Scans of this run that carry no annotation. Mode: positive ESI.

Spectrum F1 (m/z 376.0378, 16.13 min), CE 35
(307.946,100),(309.011,6)

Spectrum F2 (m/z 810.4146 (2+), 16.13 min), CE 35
(666.079,21),(679.784,44),(680.522,39),(722.620,18),(736.333,100),(737.037,76),(788.021,24),(1164.437,29),(1165.502,16),(1221.530,13)

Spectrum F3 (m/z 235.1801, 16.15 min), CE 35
(86.025,100),(87.060,5)

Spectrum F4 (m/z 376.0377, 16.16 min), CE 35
(307.950,100),(309.037,6)

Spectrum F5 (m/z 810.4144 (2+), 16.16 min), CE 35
(679.977,45),(681.039,9),(722.611,14),(736.540,100),(737.421,14),(788.124,17),(1065.436,9),(1164.455,21),(1165.480,10),(1221.536,9)

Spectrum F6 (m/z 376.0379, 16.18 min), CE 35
(307.967,100),(308.916,7)

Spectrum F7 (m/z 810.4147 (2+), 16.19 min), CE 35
(666.069,12),(679.850,31),(680.560,22),(722.605,12),(736.687,100),(787.805,8),(788.511,10),(1164.471,18),(1165.497,10),(1221.519,7)

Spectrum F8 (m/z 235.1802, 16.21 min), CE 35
(86.059,100),(87.045,5)

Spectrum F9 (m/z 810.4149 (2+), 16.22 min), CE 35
(666.062,19),(679.837,41),(680.537,43),(722.613,20),(736.349,100),(737.060,70),(788.099,22),(1065.404,13),(1164.497,27),(1165.522,16)

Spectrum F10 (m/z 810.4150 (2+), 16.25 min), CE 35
(666.050,14),(679.826,32),(680.514,20),(722.593,13),(736.576,100),(737.439,14),(787.943,8),(1164.420,17),(1165.440,12),(1221.489,8)

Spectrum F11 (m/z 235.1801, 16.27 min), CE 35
(86.059,100),(87.131,5)

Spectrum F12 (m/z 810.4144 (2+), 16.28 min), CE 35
(666.153,26),(679.828,52),(680.573,38),(722.622,26),(736.394,100),(737.016,77),(788.616,20),(1164.463,27),(1165.453,15),(1221.599,15)

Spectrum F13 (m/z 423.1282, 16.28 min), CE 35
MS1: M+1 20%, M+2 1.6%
(236.994,48),(342.903,3),(376.871,4),(378.027,11),(387.112,4),(405.126,100)

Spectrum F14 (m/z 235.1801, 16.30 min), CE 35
(86.056,100),(87.092,5)

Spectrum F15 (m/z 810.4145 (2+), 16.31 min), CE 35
(666.526,10),(679.827,34),(680.474,30),(722.444,10),(736.546,100),(737.404,14),(787.824,9),(1164.464,23),(1165.498,12),(1221.494,9)

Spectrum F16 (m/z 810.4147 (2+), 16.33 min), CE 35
(666.037,24),(679.808,48),(680.520,48),(722.553,23),(736.303,100),(737.049,94),(788.571,17),(793.198,15),(1164.441,30),(1165.528,19)

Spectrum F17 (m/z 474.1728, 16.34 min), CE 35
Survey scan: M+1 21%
(327.167,100),(345.068,34),(456.147,15)

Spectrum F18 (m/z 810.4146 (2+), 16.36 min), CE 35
(666.048,15),(680.000,50),(680.937,12),(722.379,8),(736.521,100),(737.441,14),(788.085,14),(1164.483,21),(1165.511,11),(1221.454,9)

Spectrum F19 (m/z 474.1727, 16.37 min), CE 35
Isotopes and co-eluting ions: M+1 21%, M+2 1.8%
(327.147,100),(345.068,32),(456.141,15)

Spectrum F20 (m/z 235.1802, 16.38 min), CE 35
(86.035,100),(87.040,5)

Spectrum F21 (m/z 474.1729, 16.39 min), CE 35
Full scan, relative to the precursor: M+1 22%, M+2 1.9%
(327.136,100),(328.138,19),(345.120,36),(346.213,5),(456.135,15),(457.090,3)

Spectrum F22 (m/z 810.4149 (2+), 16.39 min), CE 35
(666.132,19),(679.779,49),(680.486,47),(722.568,20),(736.331,100),(737.041,79),(787.916,18),(1164.440,30),(1165.464,20),(1221.525,15)

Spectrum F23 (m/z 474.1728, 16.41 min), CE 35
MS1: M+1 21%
(327.166,100),(328.269,16),(345.084,35),(346.158,5),(456.095,15),(457.130,3)

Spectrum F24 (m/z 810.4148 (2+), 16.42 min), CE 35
(665.768,11),(679.913,51),(722.325,12),(736.437,100),(787.974,19),(793.379,8),(1065.355,9),(1164.479,24),(1165.581,8),(1221.511,11)

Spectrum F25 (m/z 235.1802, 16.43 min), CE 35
(85.973,100),(87.079,5)

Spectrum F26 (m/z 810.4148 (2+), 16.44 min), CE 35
(666.079,21),(679.810,46),(680.506,50),(722.603,22),(736.385,100),(737.033,77),(788.546,15),(1164.451,30),(1165.452,17),(1221.512,16)

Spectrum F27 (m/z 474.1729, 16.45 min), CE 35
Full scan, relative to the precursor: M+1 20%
(327.116,100),(345.137,32),(456.190,15)

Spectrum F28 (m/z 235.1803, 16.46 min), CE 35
(85.999,100),(87.055,6)

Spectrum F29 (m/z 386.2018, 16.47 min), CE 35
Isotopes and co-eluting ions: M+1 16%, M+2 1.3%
(145.026,5),(162.917,12),(216.851,4),(236.268,6),(236.940,37),(241.135,4),(258.862,34),(277.004,7),(294.319,19),(294.982,100)

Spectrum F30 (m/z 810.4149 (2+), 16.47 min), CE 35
(665.978,16),(679.962,52),(722.536,14),(727.678,6),(736.430,100),(788.047,20),(1065.407,10),(1164.514,24),(1165.489,6),(1221.483,15)

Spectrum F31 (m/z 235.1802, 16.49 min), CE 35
(86.054,100),(87.127,6)

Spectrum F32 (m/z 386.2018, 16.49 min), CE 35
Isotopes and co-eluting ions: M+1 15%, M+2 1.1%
(145.011,5),(162.874,12),(206.790,5),(236.270,6),(236.900,37),(241.036,4),(258.833,36),(276.876,9),(294.345,20),(294.951,100)

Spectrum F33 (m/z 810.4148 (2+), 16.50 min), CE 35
(665.800,10),(679.906,53),(722.367,11),(727.600,6),(736.438,100),(788.017,19),(1065.368,11),(1164.439,26),(1165.530,7),(1221.518,12)

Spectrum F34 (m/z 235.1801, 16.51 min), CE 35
(86.042,100),(87.100,6)

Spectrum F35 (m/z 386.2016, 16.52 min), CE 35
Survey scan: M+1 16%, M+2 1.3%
(145.085,3),(163.091,9),(216.997,3),(237.041,25),(241.067,3),(258.971,23),(276.822,8),(294.879,100),(367.964,3),(368.678,18)

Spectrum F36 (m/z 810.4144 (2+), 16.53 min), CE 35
(665.959,15),(679.960,56),(722.487,13),(736.485,100),(787.769,13),(793.115,10),(1065.415,11),(1164.452,25),(1165.497,7),(1221.508,13)

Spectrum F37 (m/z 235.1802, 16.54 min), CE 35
(86.029,100),(87.116,5)

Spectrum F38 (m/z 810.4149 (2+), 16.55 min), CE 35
(666.130,26),(679.837,51),(680.559,41),(722.661,20),(736.379,100),(737.060,78),(787.770,15),(788.538,16),(1164.438,31),(1165.444,19)

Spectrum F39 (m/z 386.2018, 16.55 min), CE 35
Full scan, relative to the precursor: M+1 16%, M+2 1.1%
(145.040,7),(162.955,15),(216.849,6),(236.140,5),(236.885,41),(240.826,8),(258.893,41),(276.849,11),(294.341,28),(294.955,100)

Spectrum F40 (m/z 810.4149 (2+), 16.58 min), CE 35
(666.114,21),(679.788,48),(680.490,41),(722.568,23),(736.359,100),(737.024,77),(787.836,16),(788.601,16),(1164.521,27),(1165.455,19)

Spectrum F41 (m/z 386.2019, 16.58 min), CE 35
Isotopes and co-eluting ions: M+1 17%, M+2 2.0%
(145.013,7),(162.994,16),(236.861,36),(240.954,4),(258.253,6),(258.957,37),(277.084,9),(294.300,17),(295.007,100),(367.673,5)

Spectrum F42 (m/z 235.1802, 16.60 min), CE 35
(86.062,100),(87.095,5)

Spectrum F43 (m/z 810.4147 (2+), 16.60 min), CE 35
(665.875,14),(679.826,56),(680.601,41),(722.643,26),(736.376,100),(737.053,79),(787.819,15),(788.611,15),(1164.463,33),(1165.521,17)

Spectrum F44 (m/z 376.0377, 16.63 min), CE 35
(307.931,100),(308.980,5)

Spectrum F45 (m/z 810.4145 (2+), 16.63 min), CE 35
(666.052,15),(680.050,57),(681.008,7),(722.625,14),(736.564,100),(737.352,12),(788.080,17),(1065.400,9),(1164.497,21),(1165.500,12)

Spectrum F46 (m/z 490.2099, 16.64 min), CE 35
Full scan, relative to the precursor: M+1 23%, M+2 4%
(189.088,4),(310.184,100),(328.039,3),(401.081,2),(456.367,3),(457.283,3),(472.051,7),(472.891,2),(474.342,2),(481.225,3)

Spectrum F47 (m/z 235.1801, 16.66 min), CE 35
(86.035,100),(87.073,5)

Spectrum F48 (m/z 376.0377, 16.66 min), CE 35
(307.977,100),(309.003,6)

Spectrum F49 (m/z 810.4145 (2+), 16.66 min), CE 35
(665.840,14),(680.006,75),(680.997,12),(723.125,13),(736.334,100),(737.049,69),(788.060,26),(1164.482,30),(1165.535,17),(1221.545,13)

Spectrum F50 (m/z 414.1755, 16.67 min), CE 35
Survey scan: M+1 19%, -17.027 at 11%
(281.145,11),(282.125,12),(378.989,100),(396.006,2),(396.862,7)

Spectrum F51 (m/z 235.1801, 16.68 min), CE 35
(86.081,100),(87.156,5)

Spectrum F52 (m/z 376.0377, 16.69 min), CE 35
(307.987,100),(309.117,5)

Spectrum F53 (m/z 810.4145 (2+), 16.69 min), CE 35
(666.083,16),(680.006,56),(681.003,8),(722.621,15),(736.545,100),(737.412,13),(787.902,12),(1065.435,9),(1164.485,21),(1165.573,12)

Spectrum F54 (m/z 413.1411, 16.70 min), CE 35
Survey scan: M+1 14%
(162.128,2),(268.139,6),(281.114,100)

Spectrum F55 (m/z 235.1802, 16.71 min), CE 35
(86.075,100),(87.035,5)

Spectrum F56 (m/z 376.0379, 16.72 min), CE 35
(307.917,100),(308.995,6)

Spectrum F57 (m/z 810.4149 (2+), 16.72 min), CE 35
(666.541,14),(679.755,47),(680.544,45),(723.013,15),(736.342,100),(737.040,73),(788.023,23),(793.391,16),(1164.463,33),(1165.483,18)

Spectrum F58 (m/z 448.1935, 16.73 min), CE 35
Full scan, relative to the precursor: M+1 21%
(259.171,100),(277.215,8),(284.070,46),(301.201,66),(302.120,10),(319.144,26),(388.271,7),(406.177,46),(430.228,35),(431.265,12)

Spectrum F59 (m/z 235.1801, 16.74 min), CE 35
(86.040,100),(87.051,6)

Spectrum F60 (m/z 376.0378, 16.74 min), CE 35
(307.935,100),(308.955,5)

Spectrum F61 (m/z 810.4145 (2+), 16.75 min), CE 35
(666.532,8),(680.090,43),(722.670,12),(736.576,100),(737.526,12),(787.824,9),(1065.347,8),(1164.502,19),(1165.521,11),(1221.454,8)

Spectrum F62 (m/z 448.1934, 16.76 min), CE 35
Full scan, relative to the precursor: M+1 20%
(259.146,100),(277.183,8),(284.119,45),(301.166,63),(302.122,13),(319.181,28),(388.234,7),(406.176,47),(430.224,42),(431.282,12)

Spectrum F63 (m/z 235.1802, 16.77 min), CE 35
(86.031,100),(87.079,5)

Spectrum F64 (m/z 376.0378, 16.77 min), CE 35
(307.978,100),(308.938,5)

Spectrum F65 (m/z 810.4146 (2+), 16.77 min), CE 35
(666.029,19),(679.772,49),(680.489,44),(722.615,21),(736.346,100),(737.026,70),(787.814,19),(1164.470,27),(1165.476,21),(1221.550,15)

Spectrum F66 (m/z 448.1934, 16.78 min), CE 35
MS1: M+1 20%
(259.101,100),(277.188,7),(284.143,46),(301.142,62),(302.034,15),(319.160,25),(388.297,6),(406.205,45),(430.163,37),(431.265,11)

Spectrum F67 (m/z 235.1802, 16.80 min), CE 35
(86.034,100),(87.103,6)

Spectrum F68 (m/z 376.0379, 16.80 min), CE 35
(307.955,100),(308.956,6)

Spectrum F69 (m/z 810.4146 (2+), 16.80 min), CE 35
(666.045,14),(679.816,28),(680.488,30),(722.579,12),(736.101,9),(736.711,100),(788.058,15),(1065.363,9),(1164.491,17),(1165.466,11)

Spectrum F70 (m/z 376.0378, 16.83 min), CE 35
(307.940,100),(308.970,6)

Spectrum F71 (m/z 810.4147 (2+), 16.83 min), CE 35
(666.269,13),(679.790,30),(680.563,31),(736.509,100),(737.456,16),(787.747,9),(788.520,9),(1164.452,19),(1165.480,11),(1221.467,10)

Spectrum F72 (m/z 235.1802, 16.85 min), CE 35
(86.038,100),(87.029,4)

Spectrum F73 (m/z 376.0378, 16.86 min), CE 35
(307.951,100),(308.923,6)

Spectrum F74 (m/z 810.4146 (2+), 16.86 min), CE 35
(666.149,23),(679.759,52),(680.520,47),(722.776,24),(736.285,100),(737.007,88),(788.110,26),(1164.472,32),(1165.505,18),(1221.525,15)

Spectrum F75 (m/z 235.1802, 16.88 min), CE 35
(86.028,100),(87.100,5)

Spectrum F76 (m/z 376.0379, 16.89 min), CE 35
(307.941,100),(308.926,6)

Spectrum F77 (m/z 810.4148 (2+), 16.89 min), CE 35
(666.046,23),(679.877,52),(680.519,37),(722.605,19),(736.393,100),(737.034,73),(788.638,15),(1065.345,14),(1164.495,31),(1165.525,15)

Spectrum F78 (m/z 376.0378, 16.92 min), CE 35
(307.972,100),(308.953,7)

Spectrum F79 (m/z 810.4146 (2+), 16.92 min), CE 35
(666.054,26),(679.806,45),(680.486,44),(722.454,14),(736.336,100),(737.041,76),(787.785,16),(788.535,14),(1164.429,32),(1165.468,20)

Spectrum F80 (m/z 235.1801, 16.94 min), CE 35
(86.042,100),(87.037,5)

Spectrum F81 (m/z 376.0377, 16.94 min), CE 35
(307.959,100),(308.913,9)

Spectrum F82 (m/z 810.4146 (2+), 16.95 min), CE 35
(665.906,17),(679.815,55),(680.598,42),(722.814,24),(736.326,100),(737.058,81),(787.856,13),(788.496,15),(1164.472,34),(1165.495,20)

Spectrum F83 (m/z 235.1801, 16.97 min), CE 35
(86.040,100),(87.139,6)

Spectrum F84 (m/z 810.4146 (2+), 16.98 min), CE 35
(666.056,14),(679.794,33),(680.511,30),(722.584,13),(736.155,18),(736.781,100),(788.097,18),(1164.490,20),(1165.466,12),(1221.471,10)

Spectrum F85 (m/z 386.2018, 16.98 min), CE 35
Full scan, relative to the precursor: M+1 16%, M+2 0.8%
(145.055,8),(162.904,19),(216.907,6),(236.154,10),(236.871,41),(241.082,6),(258.960,34),(276.941,11),(294.822,100),(368.694,19)

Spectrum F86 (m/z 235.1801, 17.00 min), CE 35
(86.045,100),(87.115,6)

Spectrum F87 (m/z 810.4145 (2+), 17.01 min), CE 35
(666.051,18),(680.042,61),(681.008,10),(722.553,16),(736.557,100),(737.442,16),(788.089,19),(1164.487,23),(1165.532,12),(1221.460,10)

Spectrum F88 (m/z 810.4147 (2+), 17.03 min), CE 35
(666.102,24),(679.813,51),(680.501,46),(722.397,15),(736.330,100),(737.025,82),(787.760,16),(788.622,16),(1164.471,33),(1165.467,20)

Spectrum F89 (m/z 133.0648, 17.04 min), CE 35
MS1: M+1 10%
(87.068,9),(88.042,9),(105.002,100),(115.109,5)

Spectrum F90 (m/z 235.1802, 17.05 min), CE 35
(86.046,100),(87.021,5)

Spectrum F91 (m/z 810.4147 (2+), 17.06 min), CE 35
(666.112,25),(679.724,43),(680.511,58),(722.710,28),(736.320,91),(737.007,100),(788.593,15),(1164.504,31),(1165.438,19),(1221.500,16)

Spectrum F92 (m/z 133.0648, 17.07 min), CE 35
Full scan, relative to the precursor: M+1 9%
(87.048,11),(87.977,10),(105.006,100),(115.121,4)

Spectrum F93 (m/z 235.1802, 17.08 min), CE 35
(86.061,100),(87.023,5)

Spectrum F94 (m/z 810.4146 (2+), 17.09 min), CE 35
(666.052,16),(679.893,34),(680.601,27),(722.603,13),(736.554,100),(737.451,14),(788.263,18),(1164.430,20),(1165.454,11),(1221.492,8)

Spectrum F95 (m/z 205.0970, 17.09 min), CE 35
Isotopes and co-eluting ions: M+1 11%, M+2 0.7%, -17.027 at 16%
(188.066,100)

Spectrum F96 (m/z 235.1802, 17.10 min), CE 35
(86.041,100),(87.069,6)

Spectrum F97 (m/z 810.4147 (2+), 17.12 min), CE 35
(666.057,15),(679.967,50),(722.589,13),(727.648,5),(736.452,100),(787.979,17),(1065.421,10),(1164.489,22),(1165.542,7),(1221.518,10)

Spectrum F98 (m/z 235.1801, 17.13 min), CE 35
(86.013,100),(87.127,5)

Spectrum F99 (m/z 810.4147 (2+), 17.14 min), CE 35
(665.861,14),(679.760,49),(680.423,14),(722.497,15),(736.331,100),(736.955,18),(787.951,19),(1065.355,14),(1164.463,29),(1221.491,16)

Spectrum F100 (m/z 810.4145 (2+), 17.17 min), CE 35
(666.002,14),(679.973,52),(722.535,12),(736.471,100),(787.983,17),(793.209,8),(801.684,6),(1065.463,11),(1164.496,23),(1221.487,11)

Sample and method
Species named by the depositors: Cucurbita maxima
MS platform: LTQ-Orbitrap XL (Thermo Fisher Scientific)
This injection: isolate: KDRI2022_SE67_CM0001; treatment: raw; tissue: fruit; organism: Cucurbita maxima
Study: LC-MS analysis of boiled squash
Accession: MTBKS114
